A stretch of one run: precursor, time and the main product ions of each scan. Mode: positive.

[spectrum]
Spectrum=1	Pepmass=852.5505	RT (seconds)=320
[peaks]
[184.0735,31]
[575.5004,999]
[834.6070,76]
[835.5388,152]

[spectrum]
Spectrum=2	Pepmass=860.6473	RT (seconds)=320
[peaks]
[184.0724,85]
[518.4932,59]
[802.5916,999]
[842.5882,48]

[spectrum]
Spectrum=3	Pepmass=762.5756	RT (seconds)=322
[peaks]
[184.0731,137]
[704.5233,999]
[762.5753,274]

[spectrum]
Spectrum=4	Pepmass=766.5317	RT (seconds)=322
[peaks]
[184.0732,153]
[339.2911,13]
[341.3094,6]
[482.3260,5]
[490.3082,8]
[545.4481,7]
[625.5246,31]
[625.5478,12]
[679.5574,6]
[679.5813,6]
[699.5430,6]
[706.4012,21]
[706.4189,6]
[707.4122,44]
[708.5483,27]
[749.5322,13]
[750.5452,6]
[766.5383,999]

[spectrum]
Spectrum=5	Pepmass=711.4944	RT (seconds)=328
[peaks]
[528.4750,586]
[652.4686,999]

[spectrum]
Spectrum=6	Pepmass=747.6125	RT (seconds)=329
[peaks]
[184.0734,215]
[575.5034,98]
[689.5592,999]
[730.5381,32]
[747.6046,277]

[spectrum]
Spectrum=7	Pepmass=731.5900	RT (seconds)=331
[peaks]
[125.0000,61]
[184.0727,999]
[185.0755,422]
[729.2072,103]

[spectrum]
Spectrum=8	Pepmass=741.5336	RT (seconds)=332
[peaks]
[184.0728,137]
[558.4551,52]
[569.4584,67]
[682.4532,103]
[693.4442,108]
[730.5379,712]
[731.5196,22]
[741.5249,999]

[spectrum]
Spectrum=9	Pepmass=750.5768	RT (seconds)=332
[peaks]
[184.0730,197]
[567.4434,52]
[691.4382,50]
[692.5215,999]

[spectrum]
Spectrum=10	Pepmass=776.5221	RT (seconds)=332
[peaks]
[184.0724,112]
[207.0327,19]
[223.0642,40]
[266.9984,46]
[281.0514,115]
[297.0832,36]
[341.0165,120]
[355.0692,254]
[371.1014,279]
[389.1145,21]
[415.0341,18]
[429.0876,144]
[445.1189,132]
[503.1051,93]
[519.1382,44]
[593.4509,94]
[717.4478,117]
[718.5368,430]
[730.5432,63]
[731.5433,44]
[741.2009,87]
[776.5236,999]

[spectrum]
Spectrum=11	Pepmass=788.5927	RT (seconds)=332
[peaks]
[184.0726,137]
[730.5375,999]
[788.5887,233]

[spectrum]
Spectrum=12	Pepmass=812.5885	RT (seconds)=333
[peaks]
[184.0722,116]
[625.5232,86]
[626.5193,133]
[627.5236,802]
[754.5351,999]
[812.5940,299]

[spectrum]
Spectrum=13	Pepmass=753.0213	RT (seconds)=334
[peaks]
[146.9816,150]
[184.0725,91]
[439.2325,43]
[547.4760,271]
[548.4771,101]
[569.4572,944]
[570.4566,284]
[693.4478,999]
[694.4507,388]
[731.5457,45]
[750.1216,31]
[753.0226,409]

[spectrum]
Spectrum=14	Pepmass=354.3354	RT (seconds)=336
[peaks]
[67.0587,100]
[71.0896,92]
[81.0766,73]
[83.0881,74]
[95.0843,102]
[97.1028,80]
[111.1181,57]
[147.1118,231]
[157.0898,68]
[157.1234,68]
[175.1511,414]
[207.1683,39]
[207.2079,352]
[209.1935,275]
[273.2532,315]
[273.2723,67]
[291.2664,984]
[337.2190,50]
[337.3124,999]
[354.3387,863]

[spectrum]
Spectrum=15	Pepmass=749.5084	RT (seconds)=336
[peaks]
[184.0738,433]
[313.2767,563]
[339.2885,455]
[417.2394,61]
[450.2970,178]
[476.3138,841]
[547.4691,116]
[547.4830,82]
[563.5169,228]
[564.5028,999]
[566.4566,71]
[566.4903,157]
[577.5121,144]
[622.4037,230]
[638.2372,83]
[690.4711,295]
[690.5125,62]
[691.5669,203]
[709.4122,82]
[730.5131,67]
[730.5418,107]
[742.4828,81]

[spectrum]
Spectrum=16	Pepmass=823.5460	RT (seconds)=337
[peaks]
[184.0744,27]
[339.2906,462]
[387.2895,296]
[638.5229,161]
[651.5242,16]
[741.5243,56]
[805.5220,24]
[805.5512,17]
[823.5376,999]

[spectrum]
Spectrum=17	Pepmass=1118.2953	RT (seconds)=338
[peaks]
[184.0732,26]
[569.4470,39]
[693.4438,48]
[694.4415,17]
[694.4751,24]
[695.4520,23]
[704.5412,23]
[704.5876,17]
[718.5476,27]
[726.5522,47]
[730.5417,163]
[731.5309,96]
[740.5140,32]
[742.5383,48]
[752.5221,534]
[753.5213,374]
[754.5239,131]
[754.5580,58]
[755.5378,18]
[776.5244,39]
[802.5425,32]
[1118.2885,999]

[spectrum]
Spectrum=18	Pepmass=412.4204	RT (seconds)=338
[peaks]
[212.2388,258]
[227.1976,136]
[230.2459,62]
[395.3890,28]
[412.4171,999]

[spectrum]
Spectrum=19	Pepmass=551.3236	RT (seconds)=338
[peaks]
[327.0778,147]
[383.1404,207]
[439.2039,673]
[495.2661,524]
[551.3260,999]

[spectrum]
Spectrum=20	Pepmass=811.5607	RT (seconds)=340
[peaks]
[339.2904,60]
[340.2946,39]
[625.5164,319]
[626.5228,999]
[794.5386,36]

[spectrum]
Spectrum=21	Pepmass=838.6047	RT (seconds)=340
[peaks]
[184.0724,102]
[780.5534,999]
[838.6011,243]

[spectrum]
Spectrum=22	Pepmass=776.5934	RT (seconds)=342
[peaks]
[184.0730,158]
[718.5366,999]

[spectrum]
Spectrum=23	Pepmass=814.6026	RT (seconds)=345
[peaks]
[184.0733,112]
[756.5541,999]
[814.6050,278]

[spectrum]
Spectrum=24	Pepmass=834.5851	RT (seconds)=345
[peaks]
[184.0726,109]
[506.3028,5]
[563.3606,36]
[576.3571,12]
[632.4307,7]
[647.4512,32]
[649.5181,123]
[660.4707,6]
[674.4486,7]
[675.4648,29]
[675.4973,6]
[676.4536,65]
[692.4561,11]
[703.5691,5]
[704.4729,7]
[752.5326,8]
[831.8984,6]
[834.5819,999]

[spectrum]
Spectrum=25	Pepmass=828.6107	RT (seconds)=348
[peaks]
[184.0725,100]
[339.2914,12]
[375.2874,12]
[474.2943,6]
[504.3581,9]
[522.3489,15]
[522.3672,12]
[547.4629,6]
[645.4799,27]
[745.5302,5]
[768.4887,7]
[769.4549,9]
[769.4909,15]
[770.5630,37]
[810.5780,10]
[811.5509,11]
[825.8960,7]
[828.6032,999]

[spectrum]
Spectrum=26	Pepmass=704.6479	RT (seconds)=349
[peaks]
[86.0981,34]
[125.0002,88]
[184.0731,999]
[184.9628,33]
[185.0756,453]
[686.5671,188]
[702.3326,76]

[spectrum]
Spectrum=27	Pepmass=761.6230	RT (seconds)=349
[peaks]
[184.0733,215]
[703.5746,999]
[761.6254,232]

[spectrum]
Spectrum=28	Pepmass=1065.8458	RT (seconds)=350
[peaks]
[184.0758,135]
[703.5746,999]
[704.5654,118]
[704.5981,51]
[725.5617,722]
[1065.8535,600]

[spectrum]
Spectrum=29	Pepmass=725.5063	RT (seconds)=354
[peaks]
[450.2835,50]
[450.3062,58]
[478.3292,89]
[542.4933,666]
[597.3932,58]
[611.4005,41]
[666.4844,999]

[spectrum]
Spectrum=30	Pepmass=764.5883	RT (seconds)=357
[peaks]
[184.0727,241]
[337.2745,75]
[578.5190,37]
[579.5273,135]
[623.5023,999]
[706.5383,887]

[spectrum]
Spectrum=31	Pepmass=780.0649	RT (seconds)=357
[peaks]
[124.9999,38]
[146.9833,185]
[184.0734,697]
[475.3047,59]
[504.3478,46]
[574.4807,82]
[574.5048,163]
[595.4600,75]
[595.4888,42]
[596.4703,999]
[597.4750,175]
[695.4720,72]
[719.4581,101]
[720.4565,542]
[720.4778,325]
[721.4672,192]
[754.5413,112]
[755.5682,37]
[778.0842,38]
[778.5264,171]
[778.5585,57]
[780.0592,38]

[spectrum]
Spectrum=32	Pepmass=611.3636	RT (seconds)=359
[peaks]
[339.2793,92]
[387.1067,49]
[443.1776,35]
[499.2315,999]
[555.2975,421]
[555.3181,655]
[575.4841,119]

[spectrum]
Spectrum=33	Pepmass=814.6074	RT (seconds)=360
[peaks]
[184.0730,111]
[629.5358,38]
[756.5519,999]
[814.5994,292]

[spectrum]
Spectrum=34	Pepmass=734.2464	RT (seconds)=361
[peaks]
[125.0001,30]
[184.0731,999]
[185.0760,289]
[186.0775,111]

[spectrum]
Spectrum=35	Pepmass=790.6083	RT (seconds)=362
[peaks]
[184.0730,131]
[732.5531,999]
[790.6062,209]

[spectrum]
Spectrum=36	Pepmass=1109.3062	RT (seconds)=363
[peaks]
[184.0700,89]
[695.4523,119]
[706.5969,50]
[727.5824,32]
[732.5492,858]
[732.6074,31]
[733.5673,61]
[742.5444,33]
[754.5331,999]
[755.5321,51]
[1109.3192,591]

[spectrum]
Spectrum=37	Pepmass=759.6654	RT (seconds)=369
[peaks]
[86.0977,42]
[125.0000,103]
[184.0730,999]
[184.8562,36]
[184.9628,64]
[185.0754,395]
[495.3263,34]
[576.5093,31]
[757.1494,186]

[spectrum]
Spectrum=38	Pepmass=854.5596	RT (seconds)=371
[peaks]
[184.0721,10]
[355.0686,6]
[356.0664,7]
[357.0674,9]
[373.0932,6]
[447.1142,7]
[448.1300,5]
[649.5177,16]
[671.5000,125]
[795.4963,136]
[819.2006,6]
[819.2266,5]
[854.5670,999]

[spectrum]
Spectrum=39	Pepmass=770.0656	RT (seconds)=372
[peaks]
[184.0729,776]
[597.4868,112]
[598.4977,74]
[721.4803,127]
[722.4803,105]
[758.5692,999]
[759.5743,839]
[770.0607,253]

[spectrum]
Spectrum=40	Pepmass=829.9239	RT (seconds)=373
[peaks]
[124.9996,36]
[184.0721,999]
[185.0718,93]
[629.5327,91]
[647.4803,31]
[746.5723,695]
[759.5660,110]
[770.5604,51]
[771.5612,291]
[809.5622,35]
[809.5972,35]
[811.5959,61]
[827.0159,62]

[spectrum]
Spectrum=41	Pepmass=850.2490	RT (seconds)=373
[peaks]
[221.0869,14]
[223.0641,30]
[266.9976,36]
[281.0504,77]
[297.0844,40]
[341.0176,115]
[355.0685,336]
[371.1025,262]
[389.1044,12]
[415.0320,21]
[429.0910,160]
[445.1201,168]
[463.1301,11]
[503.1122,56]
[519.1418,31]
[577.1318,31]
[651.5298,22]
[665.5529,68]
[768.5358,11]
[815.2122,152]
[815.2570,25]
[850.2528,999]

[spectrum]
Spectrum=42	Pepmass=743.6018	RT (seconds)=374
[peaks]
[184.0720,244]
[600.5105,70]
[601.5164,67]
[602.5159,518]
[743.5991,999]

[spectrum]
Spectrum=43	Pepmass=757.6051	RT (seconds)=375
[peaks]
[184.0725,999]
[185.0744,69]

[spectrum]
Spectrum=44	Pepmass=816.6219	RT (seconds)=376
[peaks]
[184.0724,116]
[675.5233,146]
[758.5685,999]

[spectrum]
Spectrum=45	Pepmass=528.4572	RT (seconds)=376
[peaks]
[229.1784,155]
[257.2106,272]
[283.2265,114]
[285.2448,112]
[311.2576,242]
[313.2721,48]
[339.2899,248]
[493.4271,999]
[511.4369,79]
[528.4642,347]

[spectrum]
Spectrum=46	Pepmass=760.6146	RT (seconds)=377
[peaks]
[124.9994,45]
[184.0726,999]
[185.0759,482]
[186.0771,221]
[619.5291,34]
[758.1469,84]

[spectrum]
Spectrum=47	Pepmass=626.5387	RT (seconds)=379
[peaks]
[277.2169,131]
[295.2297,125]
[309.2407,222]
[313.2737,42]
[327.2519,201]
[339.2901,498]
[573.4696,40]
[591.5027,999]
[609.5151,325]
[609.5354,69]
[626.5296,895]

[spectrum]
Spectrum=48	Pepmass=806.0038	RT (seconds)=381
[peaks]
[184.0731,257]
[623.4986,109]
[649.5212,148]
[650.5227,384]
[746.5463,43]
[746.5875,32]
[747.4892,122]
[747.5752,999]
[748.5693,64]
[785.5880,45]
[786.5861,47]

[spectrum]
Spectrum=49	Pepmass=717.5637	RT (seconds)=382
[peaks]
[184.0731,45]
[575.5035,108]
[576.5064,999]

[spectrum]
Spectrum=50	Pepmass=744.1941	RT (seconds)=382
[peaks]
[170.0597,45]
[184.0722,572]
[185.0766,53]
[313.2758,288]
[314.2771,107]
[315.2775,61]
[316.2814,32]
[547.4821,120]
[549.4848,115]
[575.5026,788]
[576.5106,37]
[582.5480,50]
[600.4996,126]
[600.5312,41]
[601.5095,457]
[602.5120,732]
[603.5167,999]

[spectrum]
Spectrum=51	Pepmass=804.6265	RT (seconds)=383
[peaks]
[184.0722,173]
[649.5164,454]
[746.5693,999]

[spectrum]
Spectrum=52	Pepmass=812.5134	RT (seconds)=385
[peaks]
[184.0727,278]
[185.0748,70]
[186.0762,37]
[341.3042,61]
[627.5338,999]
[671.5014,33]
[812.5172,256]

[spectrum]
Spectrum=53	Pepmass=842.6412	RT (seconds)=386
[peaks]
[184.0723,106]
[784.5847,999]
[842.6362,197]

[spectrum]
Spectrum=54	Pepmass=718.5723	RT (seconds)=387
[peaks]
[184.0729,180]
[575.5042,52]
[576.5051,78]
[577.5102,518]
[718.5625,999]

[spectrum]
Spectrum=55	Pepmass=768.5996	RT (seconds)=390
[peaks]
[339.2886,45]
[340.2932,59]
[341.2951,34]
[579.5359,472]
[625.5208,111]
[626.5234,166]
[627.5264,999]
[751.5466,42]

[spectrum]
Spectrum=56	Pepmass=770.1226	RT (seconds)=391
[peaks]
[184.0731,204]
[339.2891,137]
[340.2863,35]
[341.2921,65]
[478.3231,33]
[575.4989,34]
[579.5353,228]
[580.5370,999]
[581.5399,500]
[601.5168,112]
[625.5181,63]
[626.5153,228]
[627.5258,321]
[628.5259,789]
[629.5191,140]
[629.5463,87]
[657.3076,33]
[734.5585,61]
[752.5421,73]
[753.5660,52]
[756.5577,40]
[762.4592,52]

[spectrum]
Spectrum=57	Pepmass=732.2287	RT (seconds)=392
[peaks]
[184.0734,999]
[185.0757,84]
[591.5237,32]

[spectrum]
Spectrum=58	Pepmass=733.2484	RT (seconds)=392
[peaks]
[184.0734,999]
[185.0758,185]
[186.0776,38]
[715.5942,38]

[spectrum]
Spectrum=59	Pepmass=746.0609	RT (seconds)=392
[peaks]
[184.0726,999]
[285.2428,41]
[313.2731,37]
[339.2898,77]
[549.4857,210]
[551.5053,36]
[567.4989,75]
[602.5257,87]
[603.5322,132]
[604.5222,285]
[605.5350,43]
[734.5706,326]
[735.5714,269]
[746.0696,111]

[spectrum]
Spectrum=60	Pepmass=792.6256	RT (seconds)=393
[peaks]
[184.0730,157]
[607.5562,102]
[651.5341,999]
[734.5690,204]

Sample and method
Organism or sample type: Homo sapiens
Study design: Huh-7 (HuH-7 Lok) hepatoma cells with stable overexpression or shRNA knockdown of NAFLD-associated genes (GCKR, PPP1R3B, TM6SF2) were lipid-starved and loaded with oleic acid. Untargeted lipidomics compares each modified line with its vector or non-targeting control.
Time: 24 h
Method: positive mode QTOF lipidomics
Treatment: oleic acid 200 uM
Material: cultured hepatoma cells
Genotype: empty vector control
Medium: delipidated serum DMEM
Strain: HuH-7 Lok
Dataset: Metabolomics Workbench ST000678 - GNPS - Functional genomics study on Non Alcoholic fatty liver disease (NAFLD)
